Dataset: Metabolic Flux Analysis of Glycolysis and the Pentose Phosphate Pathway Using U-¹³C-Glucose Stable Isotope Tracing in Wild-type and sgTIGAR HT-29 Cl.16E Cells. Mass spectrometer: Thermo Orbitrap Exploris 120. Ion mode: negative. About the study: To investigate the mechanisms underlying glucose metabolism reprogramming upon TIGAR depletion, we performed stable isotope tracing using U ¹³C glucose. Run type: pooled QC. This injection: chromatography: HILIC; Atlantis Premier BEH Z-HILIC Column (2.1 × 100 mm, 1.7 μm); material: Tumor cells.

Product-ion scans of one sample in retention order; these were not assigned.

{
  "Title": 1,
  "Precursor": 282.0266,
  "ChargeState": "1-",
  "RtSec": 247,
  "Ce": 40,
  "moz": [59.014,75.009,79.957,117.020,124.007,135.030,201.072,202.079,203.087,282.026],
  "int": [3,34,4,4,39,100,7,24,19,5]
}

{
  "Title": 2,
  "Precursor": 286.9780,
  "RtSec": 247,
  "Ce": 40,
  "moz": [79.957,124.007,202.079,203.087],
  "int": [13,100,5,4]
}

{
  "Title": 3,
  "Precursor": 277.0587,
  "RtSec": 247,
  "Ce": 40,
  "moz": [79.957,88.040,124.007,201.072,202.079,203.087,235.038],
  "int": [8,7,100,5,13,11,2]
}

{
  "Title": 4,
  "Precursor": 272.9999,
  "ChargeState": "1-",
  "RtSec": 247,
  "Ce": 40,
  "moz": [79.957,81.953,116.929,124.007,126.003,201.071,202.079,203.087,273.002],
  "int": [12,10,9,100,83,11,45,39,3]
}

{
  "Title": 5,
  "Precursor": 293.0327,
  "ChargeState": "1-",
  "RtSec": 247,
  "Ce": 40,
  "moz": [79.958,88.040,96.960,124.007,130.062,135.030,201.071,202.079,202.103,203.087,220.147,221.155,236.106],
  "int": [13,13,2,100,4,5,16,55,2,45,3,10,6]
}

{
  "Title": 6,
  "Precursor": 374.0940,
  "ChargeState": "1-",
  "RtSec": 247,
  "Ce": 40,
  "moz": [61.988,124.007,201.071,202.056,202.079,203.087],
  "int": [19,16,28,6,100,89]
}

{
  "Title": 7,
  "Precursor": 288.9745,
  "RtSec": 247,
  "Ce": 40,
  "moz": [79.958,81.953,124.008,126.003,201.072,202.079,203.087],
  "int": [13,5,100,43,19,60,54]
}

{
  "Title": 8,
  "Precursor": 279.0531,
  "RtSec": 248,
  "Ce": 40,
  "moz": [53.967,61.010,75.009,81.953,99.009,101.005,124.007,126.003,135.029,143.016,161.026,201.072,202.079,203.087,224.768,279.053],
  "int": [3,17,7,3,4,11,3,22,15,8,31,26,86,71,2,100]
}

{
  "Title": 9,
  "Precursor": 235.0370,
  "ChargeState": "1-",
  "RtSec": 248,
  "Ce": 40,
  "moz": [59.014,79.957,124.007,201.072,202.079,203.087],
  "int": [5,14,100,11,40,34]
}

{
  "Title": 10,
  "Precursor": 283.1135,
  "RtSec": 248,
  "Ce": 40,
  "moz": [75.009,88.040,112.052,124.007,130.062,135.030,136.033,152.044,201.071,202.079,203.087,241.091,283.116],
  "int": [3,100,5,2,30,3,3,3,12,44,39,7,2]
}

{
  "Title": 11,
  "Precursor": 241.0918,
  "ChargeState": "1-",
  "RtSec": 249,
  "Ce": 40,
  "moz": [88.040,112.052,130.062,199.071,201.072,202.079,203.087],
  "int": [100,3,22,3,7,19,19]
}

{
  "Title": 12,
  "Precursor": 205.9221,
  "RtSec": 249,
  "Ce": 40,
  "moz": [79.957,124.007,201.072,202.079,203.087],
  "int": [20,100,4,13,10]
}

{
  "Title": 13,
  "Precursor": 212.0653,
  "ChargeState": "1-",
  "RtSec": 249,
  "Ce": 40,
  "moz": [88.040,112.052,130.062,202.079,203.087],
  "int": [100,2,21,2,2]
}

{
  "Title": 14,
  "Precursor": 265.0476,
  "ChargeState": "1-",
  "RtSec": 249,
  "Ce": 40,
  "moz": [74.025,79.957,118.051,124.008,201.072,202.079,203.087,265.048],
  "int": [4,8,8,100,12,45,38,3]
}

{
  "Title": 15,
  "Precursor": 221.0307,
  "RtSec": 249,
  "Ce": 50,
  "moz": [59.014,124.008,139.001,178.984,201.072,202.079,203.087,221.031],
  "int": [4,5,3,43,28,100,94,19]
}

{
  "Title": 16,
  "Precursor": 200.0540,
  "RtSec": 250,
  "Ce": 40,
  "moz": [72.009,74.025,118.051],
  "int": [4,70,100]
}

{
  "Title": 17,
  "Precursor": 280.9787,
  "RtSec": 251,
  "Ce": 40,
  "moz": [59.014,116.972,141.017,201.072,202.079,203.086],
  "int": [18,100,4,23,74,63]
}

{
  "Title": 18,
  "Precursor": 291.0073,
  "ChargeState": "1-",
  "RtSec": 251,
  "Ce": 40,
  "moz": [52.909,59.014,123.976,127.001,141.017,201.072,202.079,202.977,203.029,203.087],
  "int": [3,68,3,44,26,32,100,5,4,97]
}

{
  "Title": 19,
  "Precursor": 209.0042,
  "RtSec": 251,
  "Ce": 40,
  "moz": [59.014,127.002,139.873,141.017,201.072,202.079,203.087],
  "int": [30,16,2,3,30,100,83]
}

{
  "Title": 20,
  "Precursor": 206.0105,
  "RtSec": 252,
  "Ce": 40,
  "moz": [79.958,124.008,201.072,202.079,202.978,203.087],
  "int": [11,51,30,100,3,80]
}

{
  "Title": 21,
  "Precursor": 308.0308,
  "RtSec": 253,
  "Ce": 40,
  "moz": [59.014,60.017,61.018,61.988,62.021,74.977,85.932,105.067,141.017,142.021,143.022,143.992,144.025,201.072,202.079,203.087,238.954],
  "int": [25,14,7,16,4,2,2,3,10,9,6,3,7,33,100,82,3]
}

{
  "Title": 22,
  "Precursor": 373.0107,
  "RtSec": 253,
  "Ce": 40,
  "moz": [59.014,121.924,127.001,141.017,201.071,202.058,202.079,203.087,209.003,290.784],
  "int": [68,3,71,49,29,2,100,84,5,3]
}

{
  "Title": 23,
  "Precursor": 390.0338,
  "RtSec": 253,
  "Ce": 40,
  "moz": [59.014,60.017,61.018,61.988,141.017,142.021,143.021,143.992,144.025,197.886,201.072,202.079,203.087],
  "int": [74,16,14,25,32,28,20,12,15,3,32,100,87]
}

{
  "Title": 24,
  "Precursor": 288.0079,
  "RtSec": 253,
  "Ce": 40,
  "moz": [124.002,201.072,202.079,202.978,203.087],
  "int": [10,25,100,4,83]
}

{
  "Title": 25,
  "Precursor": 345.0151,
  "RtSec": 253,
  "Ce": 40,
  "moz": [59.014,77.109,99.007,141.017,181.010,201.072,202.079,203.087],
  "int": [75,3,4,62,4,29,100,82]
}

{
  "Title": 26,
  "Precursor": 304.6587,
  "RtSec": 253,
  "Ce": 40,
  "moz": [59.014,141.017,201.072,202.079,203.087],
  "int": [100,66,4,13,11]
}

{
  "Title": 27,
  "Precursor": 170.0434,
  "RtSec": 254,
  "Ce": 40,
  "moz": [59.014,88.040],
  "int": [6,100]
}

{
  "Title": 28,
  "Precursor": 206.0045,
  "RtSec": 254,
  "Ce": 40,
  "moz": [79.958,124.008,201.071,202.079,202.976,203.087],
  "int": [4,23,30,100,2,75]
}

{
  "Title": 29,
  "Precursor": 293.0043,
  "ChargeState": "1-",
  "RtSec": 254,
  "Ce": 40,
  "moz": [78.959,96.971,120.970,201.072,202.079,203.052,203.087,211.001,214.116],
  "int": [9,4,3,29,100,3,85,39,3]
}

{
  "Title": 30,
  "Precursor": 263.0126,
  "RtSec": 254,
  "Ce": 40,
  "moz": [59.014,141.017,201.072,202.079,203.087],
  "int": [23,8,32,100,82]
}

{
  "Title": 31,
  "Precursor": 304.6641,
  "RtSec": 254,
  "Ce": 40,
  "moz": [59.014,141.017,201.072,202.079,203.087],
  "int": [100,57,4,12,11]
}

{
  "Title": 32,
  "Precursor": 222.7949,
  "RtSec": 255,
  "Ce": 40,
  "moz": [59.014,141.017,201.072,202.079,203.087],
  "int": [100,30,3,11,10]
}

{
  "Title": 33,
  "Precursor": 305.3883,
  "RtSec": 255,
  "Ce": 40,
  "moz": [59.014,141.017,201.072,202.079,203.087],
  "int": [100,61,3,11,9]
}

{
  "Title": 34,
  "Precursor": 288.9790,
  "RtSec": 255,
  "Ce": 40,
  "moz": [174.984,201.072,202.079,202.103,203.087],
  "int": [3,32,100,5,93]
}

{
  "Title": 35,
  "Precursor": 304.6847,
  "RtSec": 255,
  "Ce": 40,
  "moz": [59.014,141.017,201.072,202.079,203.087],
  "int": [100,65,4,12,10]
}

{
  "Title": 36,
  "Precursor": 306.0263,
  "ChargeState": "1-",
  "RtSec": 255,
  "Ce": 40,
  "moz": [59.014,60.017,141.017,142.020,201.071,202.079,203.087],
  "int": [100,30,39,35,4,12,10]
}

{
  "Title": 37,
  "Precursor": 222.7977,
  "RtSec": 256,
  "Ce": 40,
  "moz": [59.014,141.017,201.072,202.079,203.087],
  "int": [100,28,3,11,10]
}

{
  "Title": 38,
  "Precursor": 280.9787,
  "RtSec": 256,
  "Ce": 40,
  "moz": [59.014,116.972,129.918,201.071,202.079,203.087,205.071,245.891],
  "int": [16,80,4,35,100,93,3,3]
}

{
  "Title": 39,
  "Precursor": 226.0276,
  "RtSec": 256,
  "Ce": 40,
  "moz": [59.014,60.017,61.018,61.988,62.022,133.067,143.992,201.072,202.079,203.087],
  "int": [9,5,5,32,3,3,5,30,100,83]
}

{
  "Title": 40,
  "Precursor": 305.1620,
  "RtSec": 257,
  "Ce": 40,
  "moz": [59.014,141.017,201.071,202.079,203.087],
  "int": [100,63,3,11,10]
}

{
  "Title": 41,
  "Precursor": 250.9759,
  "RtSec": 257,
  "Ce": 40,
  "moz": [84.991,201.072,202.079,203.087,244.055,250.977],
  "int": [13,27,100,82,3,3]
}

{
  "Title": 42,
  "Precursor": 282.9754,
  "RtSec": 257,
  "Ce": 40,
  "moz": [59.014,74.025,78.959,109.942,118.052,118.970,119.054,201.026,201.072,202.079,202.103,203.087],
  "int": [49,4,3,3,5,24,5,41,31,100,5,84]
}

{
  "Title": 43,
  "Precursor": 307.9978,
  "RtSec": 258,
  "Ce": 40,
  "moz": [58.966,59.014,60.017,61.018,61.988,62.022,74.039,141.018,142.020,143.022,143.150,143.991,144.024,201.072,202.079,202.977,203.087,298.262],
  "int": [3,38,11,10,38,4,3,9,9,9,3,4,5,32,100,4,87,3]
}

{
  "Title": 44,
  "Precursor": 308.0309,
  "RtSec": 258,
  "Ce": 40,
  "moz": [59.014,60.017,61.018,61.988,62.021,93.086,141.018,142.021,143.022,143.992,144.024,201.072,202.079,202.977,203.087],
  "int": [32,11,11,33,4,3,8,9,8,6,6,32,100,3,78]
}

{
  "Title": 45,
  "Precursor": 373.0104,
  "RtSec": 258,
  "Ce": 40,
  "moz": [59.014,127.001,127.051,141.017,201.072,202.079,203.087,255.076],
  "int": [69,73,3,48,32,100,88,3]
}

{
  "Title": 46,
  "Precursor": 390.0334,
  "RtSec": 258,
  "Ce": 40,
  "moz": [59.014,60.017,61.018,61.988,62.022,141.017,142.020,143.021,143.992,144.025,201.071,202.079,203.087,269.745],
  "int": [62,16,17,36,5,32,24,21,19,9,36,100,88,3]
}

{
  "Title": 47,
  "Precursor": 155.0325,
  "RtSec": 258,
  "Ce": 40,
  "moz": [59.014,70.941,73.030],
  "int": [43,7,100]
}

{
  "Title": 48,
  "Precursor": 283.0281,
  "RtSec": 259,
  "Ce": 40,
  "moz": [59.014,74.025,78.090,78.959,90.069,118.052,118.970,119.055,200.957,201.026,201.073,202.079,203.087],
  "int": [46,4,3,4,3,6,17,4,3,30,28,100,79]
}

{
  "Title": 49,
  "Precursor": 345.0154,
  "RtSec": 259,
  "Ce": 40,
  "moz": [59.014,99.007,127.131,141.017,201.071,202.079,203.087,221.975],
  "int": [100,5,2,79,27,84,58,2]
}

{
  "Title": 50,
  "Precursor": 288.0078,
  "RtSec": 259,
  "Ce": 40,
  "moz": [124.001,189.977,201.071,202.079,203.087,241.146,267.293],
  "int": [3,3,41,100,87,3,3]
}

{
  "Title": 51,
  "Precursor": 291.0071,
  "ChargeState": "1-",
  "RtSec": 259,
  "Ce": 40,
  "moz": [58.074,59.014,78.053,127.001,141.017,169.183,197.227,201.072,202.079,202.979,203.087,219.081],
  "int": [3,48,3,33,14,3,3,27,100,3,80,3]
}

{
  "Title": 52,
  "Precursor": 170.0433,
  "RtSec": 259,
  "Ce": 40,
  "moz": [59.014,88.040],
  "int": [7,100]
}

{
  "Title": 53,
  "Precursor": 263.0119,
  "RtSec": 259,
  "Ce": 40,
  "moz": [59.014,111.106,141.017,201.072,202.079,203.051,203.087],
  "int": [43,3,17,32,100,3,91]
}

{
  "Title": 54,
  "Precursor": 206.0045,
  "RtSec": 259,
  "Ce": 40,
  "moz": [79.957,124.008,175.168,201.072,202.079,203.087],
  "int": [4,19,3,32,100,79]
}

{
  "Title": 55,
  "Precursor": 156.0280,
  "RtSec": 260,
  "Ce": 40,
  "moz": [53.002,59.014,74.025],
  "int": [22,57,100]
}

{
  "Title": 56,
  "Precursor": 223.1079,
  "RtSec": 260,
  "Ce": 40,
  "moz": [59.014,141.017,201.072,202.079,203.087],
  "int": [100,29,4,11,10]
}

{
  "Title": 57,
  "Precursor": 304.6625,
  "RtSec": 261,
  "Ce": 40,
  "moz": [59.014,141.017,201.072,202.079,203.087],
  "int": [100,59,5,15,13]
}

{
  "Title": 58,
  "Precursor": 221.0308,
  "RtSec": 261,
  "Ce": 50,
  "moz": [59.014,95.985,172.186,178.984,201.071,202.079,203.087,221.031],
  "int": [3,2,2,16,34,100,73,8]
}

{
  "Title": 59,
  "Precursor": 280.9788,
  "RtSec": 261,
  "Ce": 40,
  "moz": [59.014,84.969,116.973,201.071,202.079,203.087],
  "int": [8,3,35,32,100,87]
}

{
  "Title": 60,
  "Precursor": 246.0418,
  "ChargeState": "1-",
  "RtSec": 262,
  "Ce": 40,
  "moz": [62.991,63.963,76.970,77.978,79.957,100.040,164.039,201.072,202.079,203.087],
  "int": [31,5,5,2,5,21,100,12,32,29]
}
